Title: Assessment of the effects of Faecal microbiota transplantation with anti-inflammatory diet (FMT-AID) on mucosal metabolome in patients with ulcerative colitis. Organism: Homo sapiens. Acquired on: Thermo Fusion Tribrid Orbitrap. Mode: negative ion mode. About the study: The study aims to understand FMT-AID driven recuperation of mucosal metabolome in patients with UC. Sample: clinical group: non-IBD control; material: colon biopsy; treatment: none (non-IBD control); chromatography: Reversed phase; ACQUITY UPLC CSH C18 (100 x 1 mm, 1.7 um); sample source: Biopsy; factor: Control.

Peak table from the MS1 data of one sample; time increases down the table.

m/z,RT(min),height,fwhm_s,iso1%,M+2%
242.1763,9.92,1.2e4,27,-,-
281.1760,9.92,1.0e4,14,-,-
475.1976,9.95,9.0e4,9,-,-
201.1496,9.95,8.1e4,7,-,-
469.2267,9.95,5.2e4,85,-,-
303.2331,9.95,4.7e4,34,-,-
343.2127,9.95,3.6e4,9,-,-
91.0129,9.95,3.1e4,57,-,-
499.3754,9.95,3.0e4,7,-,-
287.2230,9.95,2.8e4,35,-,-
234.1137,9.95,2.6e4,7,-,-
376.9854,9.95,1.8e4,9,-,-
528.2637,9.95,1.5e4,96,-,-
195.1391,9.95,1.4e4,16,-,-
605.4427,9.95,1.2e4,16,-,-
178.9773,9.95,9.0e3,18,-,-
243.1967,9.98,9.6e4,9,-,-
393.1719,9.98,6.6e4,76,24,-
334.0910,9.98,5.3e4,7,-,-
548.2977,9.98,2.7e4,16,-,-
300.2546,9.98,2.6e4,11,-,-
311.1601,9.98,1.7e4,32,-,-
361.2383,9.98,1.4e4,7,-,-
240.1324,9.98,1.2e4,16,-,-
311.2228,10.01,7.6e4,16,-,-
498.2896,10.01,6.0e4,53,-,-
326.7663,10.01,5.2e4,5,-,-
332.7602,10.01,4.3e4,7,-,-
339.1665,10.01,3.5e4,12,-,-
309.2074,10.01,3.1e4,18,-,-
491.2290,10.01,2.3e4,9,-,-
380.1596,10.01,1.5e4,67,-,-
295.1375,10.01,1.3e4,128,-,-
313.2386,10.04,8.4e4,29,20,-
444.3332,10.04,5.7e4,7,-,-
380.2807,10.04,5.7e4,9,-,-
255.2331,10.04,4.0e4,11,-,-
537.3261,10.04,2.7e4,151,-,-
435.2967,10.04,2.5e4,12,-,-
451.2730,10.04,1.6e4,36,-,-
301.2387,10.04,1.5e4,16,-,-
130.9288,10.04,1.4e4,43,-,-
355.1952,10.04,1.3e4,140,-,-
238.0776,10.04,1.3e4,20,-,-
239.1654,10.07,5.2e4,7,-,-
264.0879,10.07,4.3e4,9,-,-
361.2422,10.07,4.2e4,9,-,-
539.2794,10.07,4.2e4,7,-,-
325.2018,10.07,3.1e4,9,-,-
389.2544,10.07,1.3e4,30,-,-
271.1917,10.10,8.8e4,9,-,-
491.2765,10.10,7.7e4,7,-,-
534.3567,10.10,6.2e4,44,30,-
367.1916,10.10,4.5e4,9,-,-
91.0017,10.10,2.9e4,73,-,-
281.2488,10.10,1.6e4,157,-,-
175.0783,10.10,1.0e4,14,-,-
391.2702,10.13,7.8e4,9,23,-
299.1490,10.13,4.6e4,148,-,-
239.0676,10.13,3.7e4,7,-,-
91.0134,10.13,3.0e4,77,-,-
307.1915,10.13,1.9e4,7,-,-
347.1994,10.13,1.7e4,7,-,-
255.1602,10.13,1.2e4,14,-,-
853.5804,10.13,1.0e4,20,-,-
645.3397,10.16,7.2e4,7,46,-
257.2124,10.16,6.0e4,11,-,-
377.2730,10.16,4.4e4,87,-,-
337.2387,10.16,2.2e4,18,-,-
341.1796,10.16,2.1e4,96,-,-
155.0016,10.16,1.7e4,148,-,-
572.4818,10.16,1.7e4,62,-,-
325.2383,10.16,1.3e4,20,-,-
441.2513,10.16,8.1e3,14,-,-
402.3590,10.19,8.9e4,9,-,-
389.2369,10.19,5.7e4,14,-,-
90.9940,10.19,3.0e4,45,-,-
255.1967,10.19,2.6e4,18,-,-
377.2101,10.19,2.3e4,12,-,-
325.1958,10.19,1.9e4,46,-,-
232.9319,10.19,1.7e4,135,-,-
414.3227,10.19,1.5e4,11,-,-
580.4950,10.19,1.0e4,14,-,-
399.1849,10.19,1.0e4,59,-,-
511.2737,10.19,9.9e3,32,-,-
315.1967,10.22,7.0e4,7,-,-
830.5932,10.22,6.1e4,78,50,-
470.3489,10.22,3.8e4,11,-,-
487.2369,10.22,1.9e4,83,-,-
481.2571,10.22,1.7e4,139,-,-
470.2300,10.22,1.5e4,82,-,-
321.2111,10.22,1.5e4,139,-,-
415.2702,10.22,1.3e4,14,-,-
870.5495,10.22,1.1e4,16,-,-
548.4090,10.22,1.0e4,43,-,-
184.9159,10.22,8.5e3,18,-,-
437.2676,10.25,4.2e4,133,-,-
854.5928,10.25,3.6e4,78,60,-
584.5273,10.25,2.8e4,32,38,-
325.1730,10.25,2.4e4,41,-,-
187.9418,10.25,2.2e4,75,-,-
668.4568,10.25,2.1e4,34,-,-
510.2823,10.25,1.7e4,75,-,-
328.1624,10.25,1.5e4,71,-,-
599.5005,10.25,1.5e4,37,-,-
356.9793,10.25,1.4e4,21,-,-
207.1027,10.25,1.3e4,45,-,-
828.5775,10.28,8.5e4,80,-,-
804.5777,10.28,7.0e4,73,50,-
276.1970,10.28,6.3e4,7,-,-
477.2497,10.28,5.4e4,11,-,-
556.3314,10.28,4.8e4,128,37,-
229.1810,10.28,3.3e4,14,-,-
601.3263,10.28,2.1e4,73,-,-
369.2284,10.28,2.0e4,12,-,-
311.1074,10.28,1.3e4,34,-,-
311.2300,10.28,1.3e4,80,-,-
130.9288,10.28,1.3e4,11,-,-
850.5611,10.28,1.1e4,30,-,-
162.0196,10.28,1.0e4,36,-,-
833.6120,10.28,9.1e3,18,-,-
205.0718,10.28,8.2e3,27,-,-
803.5646,10.31,9.4e4,98,-,-
418.2447,10.31,5.2e4,128,-,-
305.2123,10.31,4.1e4,9,-,-
427.2163,10.31,3.0e4,148,-,-
311.1796,10.31,2.0e4,53,-,-
810.5660,10.31,1.3e4,36,-,-
182.0458,10.31,1.2e4,119,-,-
142.9288,10.31,1.1e4,29,-,-
329.2699,10.31,1.0e4,14,-,-
138.0559,10.31,9.9e3,34,-,-
114.9897,10.31,9.3e3,20,-,-
178.9772,10.31,9.3e3,34,-,-
275.1689,10.34,8.7e4,142,-,-
241.1810,10.34,7.3e4,12,-,-
285.2073,10.34,6.9e4,9,-,-
764.5245,10.34,6.6e4,62,41,-
383.2229,10.34,6.1e4,9,-,-
740.5244,10.34,4.9e4,66,-,-
165.0408,10.34,3.9e4,7,-,-
511.3037,10.34,2.8e4,133,-,-
733.5507,10.34,1.4e4,43,-,-
885.5509,10.34,1.2e4,125,-,-
664.5894,10.34,1.1e4,12,-,-
91.0055,10.37,3.3e4,5,-,-
325.1958,10.37,2.1e4,27,-,-
383.3533,10.37,1.1e4,59,-,-
100.9354,10.37,9.7e3,18,-,-
291.1604,10.40,9.5e4,14,17,-
408.3121,10.40,4.9e4,7,-,-
339.2140,10.40,2.5e4,9,-,-
305.1890,10.40,1.8e4,7,-,-
553.2951,10.43,2.8e4,11,-,-
341.2335,10.43,2.6e4,12,-,-
506.3254,10.43,2.0e4,16,-,-
287.2231,10.43,1.6e4,12,-,-
376.1556,10.46,6.9e4,7,-,-
267.1968,10.46,6.1e4,11,-,-
405.2051,10.46,1.3e4,9,-,-
263.1656,10.46,8.4e3,12,-,-
387.2154,10.49,4.3e4,7,-,-
378.2418,10.49,3.1e4,12,-,-
749.5715,10.49,1.1e4,23,-,-
343.2280,10.52,7.4e4,9,-,-
311.2228,10.52,7.0e4,9,-,-
325.1739,10.52,2.4e4,59,-,-
242.1762,10.52,8.8e3,14,-,-
371.1900,10.52,8.7e3,27,-,-
655.3606,10.55,9.2e4,7,45,-
243.1967,10.55,8.7e4,7,-,-
743.4132,10.55,8.3e4,7,42,-
283.2281,10.55,2.9e4,11,-,-
567.3804,10.55,2.3e4,7,-,-
276.1721,10.55,1.4e4,121,-,-
596.5263,10.55,1.2e4,37,-,-
162.0196,10.55,1.0e4,66,-,-
424.2472,10.58,3.8e4,7,-,-
315.1967,10.58,3.3e4,9,-,-
299.2229,10.58,2.5e4,12,-,-
300.1524,10.58,9.5e3,34,-,-
140.0352,10.58,8.3e3,46,-,-
305.1760,10.61,9.3e4,14,18,-
447.2519,10.61,7.2e4,126,-,-
653.3449,10.61,5.4e4,7,-,-
309.1748,10.61,5.3e4,133,18,-
407.2570,10.61,4.7e4,85,27,-
562.3154,10.61,4.7e4,9,-,-
311.1579,10.61,2.1e4,77,-,-
452.2867,10.61,2.0e4,80,-,-
101.9413,10.61,1.4e4,144,-,-
434.2760,10.61,1.0e4,16,-,-
285.2437,10.64,6.7e4,11,-,-
499.2663,10.64,6.2e4,16,-,-
742.5404,10.64,4.9e4,107,-,-
751.5486,10.64,4.2e4,101,23,-
829.5808,10.64,4.0e4,91,-,-
484.2764,10.64,4.0e4,132,-,-
437.2910,10.64,3.5e4,9,-,-
503.2653,10.64,2.3e4,32,-,-
741.5277,10.64,2.2e4,66,-,-
397.2268,10.64,1.6e4,133,-,-
260.0318,10.64,9.0e3,18,-,-
833.6118,10.64,7.7e3,28,-,-
360.1607,10.67,7.4e4,7,-,-
416.3384,10.67,5.2e4,12,-,-
474.2628,10.67,4.6e4,21,33,-
375.1849,10.67,2.7e4,151,-,-
337.2057,10.67,2.2e4,140,-,-
531.2731,10.67,1.7e4,140,-,-
853.5804,10.67,1.1e4,68,-,-
533.2886,10.67,9.9e3,71,-,-
421.2543,10.67,9.0e3,21,-,-
555.2730,10.67,7.8e3,14,-,-
353.2006,10.70,3.4e4,149,-,-
475.3067,10.70,2.5e4,7,-,-
173.5396,10.70,2.4e4,11,-,-
185.1183,10.70,1.3e4,77,-,-
463.2833,10.70,9.2e3,14,-,-
361.2057,10.73,1.7e4,9,-,-
311.1834,10.73,1.6e4,45,-,-
421.2724,10.73,1.5e4,109,-,-
327.2906,10.73,1.3e4,32,-,-
500.2967,10.73,1.1e4,16,-,-
243.1967,10.76,5.8e4,9,-,-
497.2951,10.76,2.4e4,123,-,-
500.3001,10.76,2.0e4,14,-,-
333.1840,10.76,2.0e4,12,-,-
130.9467,10.76,8.2e3,37,-,-
568.2660,10.79,8.3e4,12,30,-
478.2845,10.79,6.9e4,9,-,-
544.2663,10.79,4.8e4,23,22,-
600.2039,10.79,1.7e4,12,-,-
544.4505,10.79,1.4e4,59,-,-
640.4254,10.79,1.2e4,48,-,-
284.2235,10.79,1.2e4,7,-,-
470.2301,10.79,8.7e3,12,-,-
526.3150,10.82,7.8e4,7,-,-
377.2828,10.82,3.0e4,100,-,-
339.1879,10.82,1.1e4,101,-,-
355.1586,10.82,1.1e4,9,-,-
293.1795,10.85,9.6e4,133,17,-
509.3962,10.85,5.2e4,9,-,-
299.2230,10.85,5.2e4,16,-,-
299.0311,10.85,4.3e4,68,-,-
438.2627,10.85,3.7e4,7,-,-
612.3312,10.85,2.0e4,9,-,-
714.5084,10.85,2.0e4,91,-,-
749.5827,10.85,1.7e4,32,-,-
496.3410,10.85,1.3e4,12,-,-
379.2688,10.85,1.1e4,116,-,-
501.3140,10.85,1.0e4,14,-,-
535.3075,10.85,9.8e3,12,-,-
81.2958,10.85,6.7e3,16,-,-
341.1959,10.87,7.9e4,128,21,-
403.2620,10.87,6.5e4,117,-,-
333.2205,10.87,6.1e4,11,-,-
347.2593,10.87,6.0e4,7,-,-
632.3186,10.87,4.3e4,11,-,-
173.5385,10.87,4.2e4,16,-,-
341.2070,10.87,3.6e4,123,-,-
353.2158,10.87,3.6e4,119,-,-
314.1679,10.87,3.2e4,130,-,-
367.2466,10.87,2.6e4,9,-,-
448.2553,10.87,1.9e4,126,-,-
405.2777,10.87,1.7e4,126,-,-
311.1072,10.87,1.5e4,82,-,-
747.4000,10.87,1.3e4,9,-,-
445.2725,10.87,1.2e4,107,-,-
381.3377,10.87,1.2e4,48,-,-
515.2810,10.87,1.1e4,43,-,-
709.4075,10.87,9.4e3,16,-,-
656.3189,10.87,9.3e3,11,-,-
489.2861,10.90,4.9e4,18,30,-
529.2809,10.90,4.7e4,9,-,-
335.2175,10.90,1.8e4,11,-,-
162.9823,10.90,1.3e4,291,-,-
339.1639,10.90,8.7e3,16,-,-
421.2363,10.90,7.3e3,16,-,-
324.1724,10.90,7.2e3,16,-,-
727.4182,10.93,4.8e4,9,-,-
522.3930,10.93,2.4e4,37,-,-
773.5347,10.93,1.1e4,53,-,-
297.1629,10.93,8.2e3,48,-,-
295.2281,10.96,7.3e4,11,-,-
359.1902,10.96,2.4e4,121,-,-
738.5085,10.96,2.0e4,82,-,-
852.5772,10.96,1.9e4,117,-,-
136.8915,10.96,1.2e4,37,-,-
377.2465,10.99,2.8e4,119,-,-
421.2268,10.99,2.5e4,125,-,-
552.3308,10.99,2.4e4,11,-,-
325.1959,10.99,2.2e4,48,-,-
365.2699,10.99,2.1e4,7,-,-
728.5608,10.99,1.6e4,85,-,-
395.2629,10.99,1.4e4,85,-,-
653.3019,10.99,1.1e4,73,-,-
115.9228,10.99,1.0e4,20,-,-
415.2165,10.99,8.1e3,14,-,-
790.5979,10.99,7.5e3,12,-,-
383.1896,11.02,5.3e4,21,-,-
464.2783,11.02,3.0e4,12,-,-
391.2887,11.02,2.6e4,101,-,-
743.5435,11.02,2.2e4,107,-,-
774.5462,11.02,2.1e4,98,59,-
311.1584,11.02,2.1e4,39,-,-
329.2699,11.02,1.9e4,27,-,-
130.9288,11.02,1.6e4,30,-,-
325.1187,11.02,1.5e4,114,-,-
726.5454,11.02,1.3e4,96,-,-
431.1952,11.02,1.3e4,20,-,-
571.4695,11.02,1.1e4,21,-,-
715.5117,11.02,1.1e4,23,-,-
128.9594,11.02,9.3e3,34,-,-
205.0718,11.02,9.2e3,32,-,-
115.9228,11.02,8.5e3,28,-,-
733.5508,11.02,7.7e3,14,-,-
451.2831,11.05,9.7e4,119,-,-
750.5452,11.05,8.6e4,109,-,-
470.1978,11.05,3.9e4,27,24,-
700.5294,11.05,2.9e4,98,-,-
367.2314,11.05,2.6e4,103,-,-
325.1751,11.05,2.5e4,25,-,-
303.2003,11.05,2.2e4,126,-,-
614.3469,11.05,2.0e4,14,-,-
466.3303,11.05,1.7e4,11,-,-
299.1602,11.05,1.6e4,126,-,-
499.3100,11.05,1.3e4,96,-,-
771.5192,11.05,1.3e4,68,-,-
319.1913,11.05,1.1e4,20,-,-
701.5134,11.05,9.4e3,59,-,-
593.4790,11.05,9.2e3,20,-,-
309.1706,11.05,9.2e3,21,-,-
257.2124,11.08,2.9e4,9,-,-
555.4826,11.08,2.3e4,55,-,-
465.3586,11.08,1.0e4,7,-,-
463.3434,11.08,9.9e3,20,-,-
548.3989,11.08,9.0e3,14,-,-
530.3021,11.11,8.5e4,9,23,30
480.3099,11.11,5.5e4,9,-,-
494.3619,11.11,5.3e4,23,31,-
626.2769,11.11,3.6e4,9,-,-
612.2615,11.11,2.3e4,9,-,-
325.2385,11.11,2.1e4,9,-,-
402.2497,11.11,1.5e4,103,-,-
412.1926,11.11,1.4e4,27,-,-
353.3062,11.11,1.3e4,20,-,-
354.2193,11.11,8.8e3,25,-,-
156.0665,11.11,8.0e3,21,-,-
333.2448,11.11,7.6e3,50,-,-
271.2281,11.14,7.9e4,9,-,-
590.3467,11.14,5.7e4,11,39,-
422.2679,11.14,2.3e4,9,-,-
313.2751,11.14,2.0e4,9,-,-
540.3623,11.14,1.6e4,7,-,-
520.2661,11.17,7.3e4,11,-,-
653.4062,11.17,4.2e4,7,-,-
552.2039,11.17,2.3e4,7,-,-
368.2809,11.17,2.2e4,7,-,-
133.0141,11.17,1.1e4,37,-,-
333.2683,11.17,8.9e3,53,-,-
513.3224,11.20,6.6e4,9,30,-
173.5394,11.20,5.5e4,12,-,-
335.2636,11.20,2.3e4,91,-,-
789.5489,11.20,2.2e4,107,-,-
776.5614,11.20,1.2e4,39,-,-
857.6757,11.20,8.6e3,39,-,-
72.9929,11.20,7.9e3,16,-,-
425.2579,11.20,7.6e3,37,-,-
554.4792,11.23,7.0e4,55,-,-
691.3989,11.23,3.6e4,7,-,-
748.5303,11.23,2.4e4,66,-,-
760.5589,11.23,2.2e4,66,53,-
578.3467,11.23,1.1e4,109,-,-
420.2604,11.26,3.8e4,125,-,-
768.5466,11.26,1.2e4,50,-,-
175.0783,11.26,8.8e3,37,-,-
250.1450,11.26,7.2e3,21,-,-
731.4050,11.29,7.7e4,9,42,31
634.3343,11.29,5.5e4,9,-,-
741.4338,11.29,3.0e4,9,-,-
556.3179,11.29,2.8e4,11,-,-
758.4243,11.29,2.5e4,7,-,-
506.3255,11.29,2.3e4,12,-,-
816.5776,11.29,8.2e3,20,-,-
504.3099,11.32,3.3e4,16,-,-
478.3142,11.32,2.7e4,7,-,-
239.0598,11.32,1.3e4,7,-,-
750.5846,11.32,8.6e3,18,-,-
403.3068,11.32,7.9e3,20,-,-
436.2919,11.32,7.6e3,32,-,-
300.1525,11.32,7.6e3,18,-,-
361.2153,11.35,4.7e4,11,-,-
578.2195,11.35,3.6e4,9,-,-
437.3273,11.35,2.6e4,11,-,-
608.2525,11.35,1.6e4,9,-,-
788.5455,11.38,4.6e4,117,-,-
363.2123,11.38,1.4e4,7,-,-
749.5333,11.38,1.4e4,60,-,-
792.5553,11.38,9.9e3,36,-,-
